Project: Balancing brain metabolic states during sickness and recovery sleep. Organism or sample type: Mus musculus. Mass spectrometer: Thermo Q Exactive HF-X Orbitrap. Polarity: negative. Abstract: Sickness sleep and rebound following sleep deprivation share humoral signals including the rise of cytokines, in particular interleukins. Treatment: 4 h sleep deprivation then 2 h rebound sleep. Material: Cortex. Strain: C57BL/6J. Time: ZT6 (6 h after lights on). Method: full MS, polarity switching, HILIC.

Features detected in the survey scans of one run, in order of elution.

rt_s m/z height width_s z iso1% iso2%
457 361.0071 8.0e5 12 1 9 8
458 129.0920 2.4e6 18 - - -
458 179.0560 5.8e5 23 - - -
459 367.1051 3.6e5 9 - - -
460 128.0352 3.5e6 19 - - -
460 209.0302 1.4e6 21 - - -
460 76.9700 8.9e5 24 - - -
460 156.9460 6.9e5 11 - - -
460 160.0978 3.7e5 9 - - -
461 87.0087 2.7e6 33 - - -
461 222.0982 2.3e6 11 1 10 -
463 121.0294 4.3e6 10 - - -
463 101.0243 1.4e6 52 1 6 -
463 159.0774 1.3e6 6 - - -
463 173.0090 1.0e6 27 - - -
463 351.1989 7.3e5 8 1 12 -
463 341.1715 5.8e5 8 1 20 -
463 393.1611 5.5e5 11 1 15 31
463 343.1783 5.1e5 7 1 17 -
463 437.0699 3.7e5 9 - - -
464 142.9985 9.4e5 15 1 6 -
464 189.0904 6.7e5 10 - - -
464 391.1544 6.2e5 12 1 23 35
466 143.1076 3.2e6 7 - - -
466 401.1814 1.1e6 11 - - -
466 195.0508 6.4e5 5 - - -
467 101.0607 4.5e6 11 - - -
467 121.0294 4.2e6 8 - - -
467 93.0345 3.9e6 68 - - -
467 138.0195 3.5e6 7 - - -
467 95.9801 9.4e5 7 - - -
467 151.0399 6.8e5 35 - - -
467 254.0153 5.1e5 31 - - -
467 212.0756 2.8e5 15 - - -
470 143.1076 3.1e6 5 - - -
470 174.9565 2.8e6 24 - - -
472 76.9700 8.9e5 21 - - -
472 78.9590 5.3e5 10 - - -
472 336.8983 3.8e5 16 - - -
473 195.0509 2.2e6 14 1 6 -
473 95.9801 8.9e5 24 - - -
474 157.0366 7.6e5 10 - - -
478 84.0090 1.3e6 28 1 5 -
478 383.0467 1.1e6 31 1 15 -
478 363.0228 5.3e5 9 - - -
478 105.9358 3.3e5 63 - - -
478 376.1360 3.0e5 7 - - -
479 173.0931 9.9e5 10 1 10 -
479 156.9460 8.8e5 16 - - -
479 99.0087 7.5e5 42 - - -
479 117.0192 6.2e5 53 - - -
482 138.0196 3.6e6 15 - - -
482 174.9566 3.0e6 16 - - -
482 129.0920 2.5e6 7 - - -
482 348.0870 3.3e5 10 - - -
483 94.9901 5.1e5 17 - - -
484 96.9695 1.8e6 29 - - -
484 78.9590 5.3e5 11 - - -
484 170.0458 3.6e5 10 - - -
484 211.0013 3.0e5 10 - - -
485 89.0244 1.2e6 5 - - -
485 617.2052 4.1e5 9 1 25 -
486 165.0404 3.7e6 15 1 5 -
486 290.0881 1.2e6 10 1 11 -
486 500.1259 6.4e5 11 1 24 -
486 320.0920 4.1e5 9 1 13 -
486 519.1865 3.9e5 12 1 22 -
486 490.0497 2.9e5 11 1 20 18
486 330.0806 2.8e5 11 - - -
487 73.0295 2.1e6 18 - - -
487 401.0571 8.5e5 25 - - -
489 101.0607 4.3e6 11 - - -
489 138.0196 3.8e6 8 - - -
489 143.1076 3.2e6 8 - - -
489 85.0295 1.1e6 44 - - -
489 333.0497 5.0e5 10 1 12 -
490 209.0302 2.0e6 45 - - -
490 111.0087 2.0e6 31 1 7 -
490 171.1390 1.5e6 10 - - -
490 190.0357 6.4e5 54 1 9 -
490 347.1029 3.1e5 17 - - -
491 174.9567 3.4e6 9 - - -
492 102.0196 3.0e5 42 - - -
493 71.0138 5.8e5 11 - - -
493 94.9902 5.0e5 16 - - -
493 383.1143 2.9e5 9 - - -
494 143.1076 3.1e6 5 - - -
494 87.0450 3.1e6 5 - - -
494 76.9700 7.5e5 6 - - -
495 138.0195 3.9e6 6 - - -
496 121.0293 4.4e6 8 - - -
496 175.0197 1.3e6 6 - - -
496 175.0422 7.2e5 4 - - -
496 113.0242 6.3e5 7 - - -
498 157.1233 4.6e6 53 - - -
498 115.0035 3.7e6 6 - - -
498 143.1076 3.4e6 22 - - -
498 177.0287 2.5e6 7 - - -
498 73.0294 2.1e6 43 - - -
498 124.0069 1.1e6 7 - - -
498 365.0358 7.4e5 13 1 17 -
498 234.9234 6.8e5 38 - - -
498 368.0549 6.6e5 16 - - -
498 356.9757 6.2e5 11 - - -
498 288.1200 3.8e5 9 - - -
499 101.0607 4.6e6 8 - - -
499 385.0622 4.4e6 15 1 14 -
499 89.0243 1.6e6 12 - - -
499 172.9009 8.1e5 11 - - -
499 386.1125 7.4e5 10 1 13 -
499 175.0315 7.2e5 6 - - -
499 112.9879 7.2e5 46 - - -
499 174.8989 7.1e5 19 - - -
499 372.0308 4.4e5 7 - - -
499 358.9744 3.6e5 9 - - -
499 135.0451 3.2e5 113 - - -
499 389.0128 3.2e5 9 - - -
500 373.0386 2.2e6 8 1 24 43
500 156.9460 1.4e6 25 - - -
500 253.0020 1.3e6 10 1 8 -
500 348.9328 1.2e6 8 - - -
500 115.0399 1.1e6 150 - - -
500 350.9308 9.2e5 8 1 13 -
500 93.0012 7.7e5 88 - - -
500 423.0952 4.3e5 11 - - -
500 217.0035 3.4e5 20 - - -
501 118.0508 3.7e6 6 1 8 -
501 129.0920 2.7e6 20 - - -
501 350.0489 1.4e6 10 - - -
501 393.0482 7.9e5 11 1 15 -
501 278.9983 5.2e5 15 - - -
501 437.0197 4.8e5 9 - - -
501 234.9914 4.2e5 10 - - -
501 201.0211 3.8e5 11 - - -
502 171.1390 1.7e6 38 - - -
502 135.0298 1.1e6 13 - - -
502 126.0030 1.1e6 3 - - -
502 322.0212 8.5e5 7 - - -
502 257.0068 5.6e5 9 - - -
502 421.0795 4.7e5 10 - - -
502 321.0132 3.7e5 4 - - -
502 86.0009 3.3e5 6 - - -
502 174.3522 3.3e5 10 - - -
502 131.0348 3.1e5 54 - - -
502 263.0705 3.1e5 9 - - -
502 175.7009 3.0e5 10 - - -
503 93.0345 4.2e6 13 - - -
503 358.0462 2.6e6 11 1 14 51
503 175.0061 2.4e6 7 1 7 -
503 89.0243 2.0e6 21 - - -
503 335.0951 1.7e6 7 - - -
503 101.0243 1.2e6 47 - - -
503 71.0138 1.1e6 29 - - -
503 175.0176 7.7e5 12 - - -
503 175.0160 5.0e5 10 - - -
503 83.0138 4.1e5 56 - - -
504 128.0352 3.8e6 47 - - -
504 175.0291 2.8e6 11 - - -
504 271.0039 2.1e6 7 - - -
504 123.0614 1.9e6 9 - - -
504 175.0304 1.2e6 9 - - -
504 299.0536 7.9e5 9 - - -
504 175.0409 3.8e5 6 - - -
505 121.0294 4.4e6 9 - - -
505 175.0441 1.8e6 8 - - -
505 239.1148 2.9e5 7 - - -
505 379.0689 2.9e5 11 - - -
507 79.9573 3.6e6 4 - - -
507 123.9956 1.1e6 7 - - -
507 254.6977 3.9e5 9 - - -
507 403.5554 3.8e5 8 - - -
508 138.0195 4.1e6 17 - - -
508 129.0919 2.6e6 15 - - -
509 363.0740 1.3e6 15 1 14 -
509 749.0817 1.0e6 12 - - -
509 362.0775 4.4e5 8 - - -
509 189.0880 3.0e5 10 - - -
509 626.0618 2.9e5 11 - - -
510 81.9531 5.9e5 6 - - -
511 197.0219 4.1e6 4 - - -
511 123.9954 3.9e6 8 - - -
511 124.0146 1.9e6 4 - - -
511 123.9826 9.2e5 7 - - -
511 250.0214 5.7e5 9 - - -
512 499.0514 3.6e6 12 - - -
512 624.0664 1.3e6 13 1 17 -
512 123.6061 7.5e5 10 - - -
512 501.0470 7.3e5 12 - - -
512 124.4103 7.1e5 10 - - -
512 374.0364 3.7e5 7 - - -
513 111.9471 1.9e6 12 - - -
513 78.9590 1.7e6 7 - - -
513 81.9531 7.4e5 7 - - -
513 874.0969 7.0e5 11 1 31 -
513 80.9651 4.2e5 11 - - -
514 87.0451 3.0e6 4 - - -
514 506.1246 1.0e6 9 - - -
514 106.9807 8.6e5 11 - - -
514 76.9700 7.9e5 66 - - -
514 316.0342 3.6e5 15 - - -
515 93.0345 3.7e6 11 - - -
515 96.9695 1.8e6 28 - - -
515 152.9957 1.1e6 9 - - -
515 88.0403 9.6e5 4 - - -
515 631.1399 5.8e5 9 - - -
515 756.1551 3.6e5 7 - - -
515 428.1090 3.1e5 7 - - -
517 226.0485 3.5e6 8 1 7 -
517 125.0043 2.4e6 12 - - -
517 242.0798 1.1e6 10 - - -
517 181.0270 9.4e5 9 - - -
517 130.0506 7.7e5 4 - - -
517 167.0113 4.9e5 7 - - -
517 254.0339 4.8e5 8 - - -
517 230.0195 4.1e5 9 - - -
518 157.1232 4.3e6 8 - - -
518 124.0335 3.8e5 7 - - -
519 121.0294 4.2e6 11 - - -
519 87.0451 3.4e6 16 - - -
519 304.0706 3.2e6 13 1 10 5
519 195.0508 2.0e6 7 1 8 -
519 89.0437 5.7e5 4 - - -
520 101.0607 4.5e6 4 - - -
520 143.1076 3.1e6 3 - - -
520 179.0560 1.7e6 26 - - -
520 88.0333 3.6e5 4 - - -
521 129.0192 4.6e6 12 - - -
521 87.0087 3.5e6 12 - - -
521 471.0703 3.4e6 6 1 14 -
521 387.1650 2.9e6 7 1 11 -
521 367.1051 1.9e6 8 1 10 -
521 112.0515 1.9e6 4 - - -
521 113.0243 1.5e6 29 - - -
521 366.1086 6.1e5 6 - - -
521 143.0348 5.1e5 12 - - -
521 88.0378 5.1e5 10 - - -
521 511.1610 4.0e5 4 - - -
522 386.1462 3.9e5 4 - - -
523 143.1076 3.2e6 3 - - -
523 202.0720 1.7e6 9 - - -
523 125.0177 9.8e5 8 - - -
523 119.0349 3.6e5 16 - - -
524 310.1255 3.3e6 9 1 10 -
524 110.9851 2.3e6 3 - - -
524 84.0090 1.4e6 37 - - -
524 346.0655 1.1e6 9 - - -
524 346.0412 1.0e6 9 - - -
524 346.0716 5.6e5 8 - - -
524 86.9747 3.6e5 15 - - -
525 347.0530 3.2e6 10 - - -
525 392.2010 2.0e6 7 1 10 -
525 131.0590 1.8e6 8 - - -
525 96.9695 1.6e6 7 - - -
525 477.1252 8.4e5 8 - - -
525 92.0474 8.4e5 8 - - -
525 96.0202 7.4e5 8 - - -
525 283.1135 5.8e5 11 - - -
525 654.3407 4.9e5 8 - - -
527 86.5149 1.7e6 7 - - -
527 608.1953 9.0e5 9 1 20 -
527 341.1498 5.8e5 12 - - -
527 249.0550 4.4e5 9 - - -
527 152.0440 3.6e5 11 - - -
528 152.5343 6.0e5 7 - - -
528 331.5552 5.0e5 10 2 23 -
528 242.0547 4.1e5 8 - - -
528 116.0797 4.0e5 126 - - -
529 174.9565 2.1e6 10 - - -
529 693.1197 1.6e6 9 1 22 -
529 88.0334 1.0e6 4 - - -
529 664.1183 6.9e5 10 1 33 -
529 346.1047 5.8e5 10 1 21 -
529 346.0008 5.6e5 11 1 17 -
529 253.1305 5.3e5 8 - - -
529 103.9988 2.9e5 54 - - -
530 101.0607 4.4e6 15 - - -
530 157.1232 4.2e6 15 - - -
530 143.1076 3.3e6 9 - - -
530 88.0417 1.7e6 11 1 8 -
530 88.0424 7.2e5 10 - - -
530 88.0471 5.0e5 10 - - -
530 424.0331 4.7e5 10 - - -
530 458.0483 4.1e5 7 - - -
530 99.0087 3.4e5 9 - - -
531 78.9590 4.5e6 11 - - -
531 121.0294 4.2e6 47 - - -
531 93.0345 3.7e6 20 - - -
531 89.0437 2.0e6 4 - - -
531 127.0512 1.1e6 7 - - -
532 128.0352 4.6e6 10 - - -
532 653.1404 2.2e6 6 1 22 -
532 793.1723 5.0e5 4 - - -
532 145.0505 4.6e5 15 - - -
533 431.0910 9.6e5 12 1 14 -
533 126.0308 3.6e5 19 - - -
534 306.0847 1.5e6 10 1 13 -
534 418.0690 8.7e5 8 - - -
536 219.1753 3.2e6 109 - - -
536 306.1181 1.5e6 9 - - -
536 306.0354 1.2e6 10 1 12 -
536 306.0897 7.7e5 10 1 24 -
536 306.0602 5.6e5 8 - - -
536 129.5406 5.6e5 10 - - -
536 177.0339 5.6e5 9 - - -
536 135.5406 5.5e5 10 - - -
536 260.0887 4.0e5 9 - - -
536 197.0567 3.2e5 10 - - -
537 157.1232 4.4e6 18 - - -
537 307.0744 2.7e6 10 - - -
537 129.0920 2.5e6 58 - - -
537 188.0562 1.9e6 3 - - -
537 254.0782 1.6e6 10 1 12 -
537 145.0473 8.0e5 4 - - -
537 388.0584 8.0e5 8 - - -
537 286.0600 4.6e5 10 - - -
537 76.7708 3.5e5 8 - - -
537 185.0567 3.5e5 10 - - -
538 161.0454 4.4e6 11 1 7 -
538 613.1607 3.2e6 9 1 23 11
538 87.0451 3.1e6 8 - - -
538 76.5200 2.9e6 9 - - -
538 76.5207 2.4e6 10 - - -
538 288.0659 1.9e6 10 1 13 -
538 145.0579 1.6e6 6 - - -
538 171.1390 1.6e6 40 - - -
538 153.5324 1.6e6 9 2 12 -
538 228.0989 1.0e6 10 - - -
538 210.0883 9.4e5 9 - - -
538 160.0073 9.0e5 8 - - -
538 969.1869 8.7e5 8 1 47 -
538 143.0462 8.6e5 9 - - -
538 145.0570 5.1e5 9 - - -
538 99.0450 3.4e5 16 - - -
538 408.0114 3.4e5 9 - - -
539 101.0607 4.3e6 17 - - -
539 218.0668 1.0e6 8 - - -
539 291.1310 8.3e5 7 - - -
539 227.0438 4.9e5 7 - - -
539 153.0668 4.8e5 7 - - -
539 635.1426 4.0e5 11 1 46 -
540 115.0763 4.6e6 8 - - -
540 328.0583 1.3e6 16 1 15 -
540 151.0399 7.6e5 147 - - -
540 121.0406 6.8e5 17 - - -
540 482.0404 5.0e5 7 - - -
540 808.1721 4.1e5 6 - - -
540 306.0927 3.9e5 7 - - -
540 167.0436 3.5e5 8 - - -
540 107.0250 3.5e5 8 - - -
540 306.1061 3.1e5 13 - - -
541 101.0719 9.4e5 8 - - -
541 125.0355 6.8e5 9 - - -
542 145.0769 1.1e6 10 - - -
542 292.1150 3.8e5 6 - - -
542 809.1552 3.6e5 4 - - -
542 214.0485 3.4e5 4 - - -
542 314.0969 3.3e5 6 - - -
542 344.0320 3.0e5 10 - - -
543 487.1780 2.2e6 8 1 14 -
543 131.0460 2.1e6 10 - - -
543 146.0338 1.3e6 4 - - -
543 245.9709 3.3e5 8 - - -
544 146.0602 3.6e6 10 1 8 -
544 87.0451 3.3e6 9 - - -
544 146.0500 2.1e6 12 - - -
544 166.9936 1.2e6 123 - - -
544 146.0378 1.1e6 11 - - -
544 144.0667 7.2e5 8 - - -
544 250.0195 4.9e5 9 - - -
544 134.0490 4.3e5 10 - - -
546 174.9565 4.2e6 17 - - -
546 147.0428 2.8e6 10 - - -
546 263.0090 6.5e5 8 - - -
546 174.8986 6.1e5 14 - - -
546 145.5330 5.9e5 10 - - -
546 146.5611 5.6e5 11 - - -
546 172.9007 5.4e5 28 - - -
546 107.0664 5.0e5 8 - - -
546 131.0008 4.2e5 9 - - -
546 648.1934 3.9e5 8 - - -
546 85.2783 3.3e5 9 - - -
546 170.0457 3.1e5 8 - - -
546 86.0247 3.0e5 14 - - -
547 138.0195 4.0e6 28 - - -
547 315.0809 2.1e6 8 1 17 -
547 231.0621 1.6e6 9 - - -
547 293.0990 1.6e6 9 - - -
547 168.0277 6.8e5 10 - - -
547 98.0246 6.6e5 16 - - -
547 365.1352 6.4e5 10 - - -
547 85.0294 6.4e5 13 - - -
547 357.1337 6.3e5 8 - - -
547 466.1233 3.9e5 8 - - -
547 234.9234 3.3e5 10 - - -
548 175.0246 3.1e6 10 - - -
548 496.1479 3.9e5 6 - - -
548 349.0186 3.4e5 8 - - -
548 301.9659 2.9e5 9 - - -
549 158.9518 2.5e6 3 - - -
549 182.0585 1.2e6 3 - - -
